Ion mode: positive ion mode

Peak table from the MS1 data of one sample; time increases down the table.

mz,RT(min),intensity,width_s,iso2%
223.133,5.38,7.1e0,3,-
185.115,5.39,1.0e1,4,-
451.133,5.39,9.1e0,3,-
114.970,5.39,8.0e0,5,-
186.958,5.40,2.8e1,5,-
112.019,5.40,2.1e1,9,-
829.315,5.40,1.2e1,3,-
835.260,5.40,1.9e1,4,-
117.965,5.40,7.1e0,8,-
347.094,5.40,7.1e0,4,-
867.294,5.41,5.1e0,5,-
171.992,5.42,1.0e1,4,-
110.021,5.43,2.0e1,8,-
259.901,5.43,5.1e0,4,-
100.510,5.44,1.5e1,5,-
130.013,5.44,9.1e0,5,-
102.091,5.45,2.3e1,3,-
128.955,5.45,4.3e1,3,-
660.197,5.45,2.6e1,3,-
115.967,5.46,1.7e1,4,-
114.975,5.46,1.5e1,2,-
111.989,5.48,1.8e1,4,-
128.953,5.50,4.1e1,5,-
757.289,5.50,6.1e0,5,-
817.249,5.50,6.1e0,5,-
331.088,5.51,2.8e1,4,-
171.998,5.51,1.2e1,4,-
759.216,5.52,3.2e1,3,-
491.128,5.52,2.1e1,4,-
177.060,5.52,1.9e1,5,-
115.963,5.52,1.2e1,4,-
831.165,5.53,3.4e1,4,-
111.519,5.54,8.1e0,4,-
186.964,5.55,3.4e1,3,-
117.937,5.55,6.0e0,7,-
201.012,5.56,3.1e1,7,-
836.265,5.56,1.9e1,2,-
317.248,5.56,2.3e1,4,-
791.168,5.56,7.1e0,4,-
185.983,5.57,1.9e1,7,-
